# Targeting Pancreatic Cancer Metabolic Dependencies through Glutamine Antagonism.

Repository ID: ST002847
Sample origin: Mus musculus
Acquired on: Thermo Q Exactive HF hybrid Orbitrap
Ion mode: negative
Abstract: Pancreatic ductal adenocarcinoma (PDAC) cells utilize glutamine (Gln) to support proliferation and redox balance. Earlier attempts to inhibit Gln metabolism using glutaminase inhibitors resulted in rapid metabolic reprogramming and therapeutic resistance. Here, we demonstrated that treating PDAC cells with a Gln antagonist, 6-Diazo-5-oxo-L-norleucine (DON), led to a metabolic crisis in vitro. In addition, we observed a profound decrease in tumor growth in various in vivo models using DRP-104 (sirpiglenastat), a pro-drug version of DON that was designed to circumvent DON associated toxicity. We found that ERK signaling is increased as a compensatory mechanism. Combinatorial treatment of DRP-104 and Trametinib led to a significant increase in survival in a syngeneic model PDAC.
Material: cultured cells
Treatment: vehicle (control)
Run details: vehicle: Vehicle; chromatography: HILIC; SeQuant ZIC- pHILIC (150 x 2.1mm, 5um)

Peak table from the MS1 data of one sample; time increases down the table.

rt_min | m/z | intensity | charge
13.49 | 122.0299 | 2.5e4 | -
13.51 | 429.0186 | 1.1e5 | -
13.51 | 238.9759 | 9.0e4 | -
13.51 | 78.0710 | 7.6e4 | -
13.51 | 256.9091 | 4.7e4 | -
13.51 | 72.9919 | 3.9e4 | -
13.51 | 78.0936 | 3.1e4 | -
13.51 | 78.0478 | 2.9e4 | -
13.51 | 237.9796 | 2.6e4 | -
13.53 | 158.9242 | 1.4e5 | -
13.53 | 512.8209 | 1.4e5 | -
13.53 | 161.0444 | 1.1e5 | -
13.53 | 412.8808 | 1.0e5 | -
13.53 | 121.9633 | 8.4e4 | -
13.53 | 321.0622 | 7.6e4 | -
13.53 | 434.8627 | 6.5e4 | -
13.53 | 254.9356 | 5.8e4 | -
13.53 | 163.0235 | 5.2e4 | -
13.53 | 478.9206 | 4.1e4 | -
13.53 | 275.0206 | 3.9e4 | -
13.53 | 296.8936 | 3.8e4 | -
13.53 | 398.9538 | 2.9e4 | -
13.53 | 199.0003 | 2.8e4 | -
13.53 | 130.0864 | 2.8e4 | -
13.53 | 121.9959 | 2.6e4 | -
13.53 | 256.9168 | 2.5e4 | -
13.55 | 168.9492 | 1.3e5 | -
13.55 | 121.9859 | 9.0e4 | -
13.55 | 180.0583 | 8.2e4 | 1
13.55 | 78.0826 | 8.0e4 | -
13.55 | 128.0342 | 5.8e4 | -
13.55 | 266.9571 | 5.5e4 | -
13.55 | 299.0138 | 4.2e4 | -
13.57 | 121.9869 | 1.0e5 | -
13.57 | 121.9644 | 7.3e4 | -
13.57 | 78.0601 | 7.1e4 | -
13.57 | 78.0832 | 7.0e4 | -
13.57 | 122.0093 | 6.7e4 | -
13.57 | 387.0086 | 6.4e4 | -
13.57 | 277.0318 | 6.0e4 | -
13.57 | 166.9746 | 3.4e4 | -
13.57 | 266.0873 | 3.3e4 | -
13.57 | 135.9435 | 3.2e4 | -
13.57 | 121.9423 | 2.4e4 | -
13.59 | 326.9333 | 1.5e5 | -
13.59 | 150.9789 | 1.4e5 | -
13.59 | 169.9929 | 7.8e4 | -
13.59 | 122.0070 | 7.8e4 | -
13.59 | 179.0983 | 6.2e4 | -
13.59 | 164.9850 | 5.7e4 | -
13.59 | 272.9462 | 5.2e4 | -
13.59 | 116.9333 | 5.1e4 | -
13.59 | 80.9620 | 4.8e4 | -
13.59 | 166.9737 | 4.6e4 | -
13.59 | 459.0295 | 4.2e4 | -
13.59 | 156.9348 | 4.2e4 | -
13.59 | 316.8681 | 3.2e4 | -
13.59 | 481.1653 | 3.2e4 | -
13.59 | 254.9862 | 3.2e4 | -
13.59 | 132.6512 | 3.0e4 | -
13.59 | 133.3762 | 2.8e4 | -
13.61 | 198.9170 | 1.7e5 | -
13.61 | 228.9565 | 9.3e4 | -
13.61 | 356.8605 | 8.5e4 | -
13.61 | 161.0447 | 6.0e4 | -
13.61 | 474.8108 | 5.8e4 | -
13.61 | 534.8032 | 3.7e4 | -
13.61 | 290.9123 | 3.6e4 | -
13.61 | 336.8756 | 2.9e4 | -
13.61 | 78.0485 | 2.6e4 | -
13.61 | 303.0114 | 2.5e4 | -
13.63 | 246.9671 | 1.6e5 | -
13.63 | 308.9228 | 1.3e5 | -
13.63 | 168.9506 | 1.2e5 | -
13.63 | 121.9635 | 3.6e4 | -
13.63 | 532.8393 | 2.9e4 | -
13.63 | 406.8996 | 2.7e4 | -
13.66 | 78.0595 | 6.5e4 | -
13.66 | 122.0077 | 6.5e4 | -
13.66 | 94.9965 | 6.5e4 | -
13.66 | 78.0820 | 5.6e4 | -
13.66 | 196.8938 | 4.3e4 | -
13.68 | 78.0603 | 3.5e4 | -
13.68 | 495.1800 | 3.1e4 | -
13.70 | 78.0706 | 5.4e4 | -
13.70 | 191.0192 | 4.7e4 | -
13.70 | 135.9439 | 2.8e4 | -
13.70 | 167.0568 | 2.8e4 | -
13.72 | 133.0399 | 6.4e4 | -
13.72 | 203.0664 | 5.0e4 | -
13.72 | 78.0586 | 4.9e4 | -
13.72 | 207.8291 | 3.9e4 | -
13.72 | 487.9314 | 3.3e4 | -
13.74 | 254.8395 | 3.8e4 | -
13.74 | 386.8997 | 3.6e4 | -
13.74 | 207.8296 | 3.5e4 | -
13.74 | 236.8366 | 2.8e4 | -
13.76 | 165.0184 | 1.7e5 | 1
13.76 | 564.8045 | 1.3e5 | 1
13.76 | 308.0565 | 9.5e4 | -
13.76 | 94.9628 | 8.0e4 | -
13.76 | 91.0052 | 4.1e4 | -
13.78 | 282.0195 | 1.3e5 | -
13.78 | 685.0037 | 4.8e4 | -
13.78 | 78.0831 | 4.5e4 | -
13.78 | 114.9004 | 4.1e4 | -
13.78 | 587.0277 | 3.4e4 | -
13.81 | 565.2945 | 1.2e5 | 1
13.81 | 121.9864 | 7.7e4 | -
13.81 | 121.9656 | 4.8e4 | -
13.81 | 78.0715 | 4.6e4 | -
13.81 | 78.0603 | 4.6e4 | -
13.81 | 225.7949 | 3.6e4 | -
13.81 | 323.0275 | 3.2e4 | -
13.81 | 236.9696 | 2.8e4 | -
13.83 | 565.2843 | 9.8e4 | 1
13.83 | 121.0281 | 5.2e4 | -
13.83 | 78.0825 | 5.2e4 | -
13.83 | 327.0615 | 2.6e4 | -
13.85 | 564.7979 | 8.2e4 | -
13.85 | 136.9901 | 2.5e4 | -
13.87 | 336.8862 | 7.0e4 | -
13.87 | 122.0088 | 4.6e4 | -
13.87 | 174.9038 | 2.9e4 | -
13.89 | 121.9633 | 4.8e4 | -
13.89 | 157.1225 | 3.1e4 | -
13.89 | 316.8760 | 3.0e4 | -
13.91 | 78.9703 | 1.3e5 | -
13.91 | 297.1520 | 2.7e4 | -
13.91 | 454.8118 | 2.5e4 | -
13.93 | 237.9013 | 5.5e4 | -
13.93 | 116.9334 | 3.9e4 | -
13.93 | 254.9856 | 3.7e4 | -
13.93 | 286.9681 | 2.6e4 | -
13.95 | 121.9877 | 5.6e4 | -
13.95 | 315.8786 | 4.4e4 | -
13.95 | 238.8986 | 3.3e4 | -
13.95 | 476.8186 | 2.9e4 | -
13.97 | 189.0508 | 1.5e5 | -
13.97 | 194.9942 | 4.5e4 | -
13.97 | 174.9368 | 3.4e4 | -
13.99 | 80.9639 | 1.8e5 | -
13.99 | 158.9245 | 5.8e4 | -
13.99 | 176.8930 | 4.8e4 | -
13.99 | 122.0088 | 4.2e4 | -
13.99 | 194.8969 | 3.6e4 | -
13.99 | 91.0371 | 3.2e4 | -
14.02 | 362.0497 | 1.5e5 | 1
14.02 | 78.9453 | 1.2e5 | -
14.02 | 374.8456 | 1.1e5 | 1
14.02 | 94.9628 | 7.5e4 | -
14.02 | 254.8397 | 3.5e4 | -
14.02 | 132.9856 | 3.5e4 | -
14.02 | 392.8562 | 3.2e4 | -
14.04 | 121.9871 | 5.7e4 | -
14.04 | 319.0426 | 5.0e4 | -
14.06 | 176.9786 | 4.8e4 | -
14.06 | 153.0191 | 2.5e4 | -
14.10 | 325.1833 | 9.3e4 | -
14.10 | 121.9866 | 6.0e4 | -
14.10 | 78.0832 | 4.2e4 | -
14.10 | 78.0714 | 4.2e4 | -
14.10 | 121.9647 | 3.8e4 | -
14.12 | 393.0094 | 6.9e4 | -
14.12 | 78.0600 | 3.2e4 | -
14.12 | 349.0530 | 2.7e4 | -
14.12 | 373.9827 | 2.6e4 | -
14.14 | 96.9514 | 1.4e5 | -
14.14 | 132.0289 | 4.3e4 | -
14.14 | 78.0819 | 3.9e4 | -
14.14 | 414.9757 | 3.8e4 | -
14.14 | 429.0192 | 3.6e4 | -
14.14 | 157.1222 | 2.9e4 | -
14.14 | 254.9865 | 2.9e4 | -
14.14 | 498.9385 | 2.5e4 | -
14.17 | 398.9544 | 1.4e5 | 1
14.17 | 181.0134 | 6.0e4 | -
14.17 | 501.0400 | 5.1e4 | 1
14.17 | 78.0599 | 4.1e4 | -
14.17 | 478.9201 | 3.4e4 | -
14.17 | 496.9309 | 3.0e4 | -
14.19 | 380.9436 | 9.6e4 | -
14.19 | 378.9802 | 9.1e4 | 1
14.19 | 476.9311 | 4.9e4 | -
14.19 | 78.0709 | 3.8e4 | -
14.21 | 336.9987 | 1.3e5 | -
14.21 | 338.9879 | 9.8e4 | -
14.21 | 476.9566 | 5.6e4 | -
14.21 | 199.0003 | 4.9e4 | -
14.21 | 300.9779 | 4.8e4 | -
14.21 | 122.0053 | 4.3e4 | -
14.21 | 78.0579 | 3.9e4 | -
14.21 | 114.9005 | 3.4e4 | -
14.21 | 121.9823 | 3.1e4 | -
14.21 | 115.0028 | 2.8e4 | -
14.23 | 96.9854 | 1.6e5 | -
14.23 | 425.0793 | 1.6e5 | 1
14.23 | 132.0290 | 8.5e4 | -
14.23 | 311.1677 | 7.9e4 | -
14.23 | 445.0141 | 5.6e4 | -
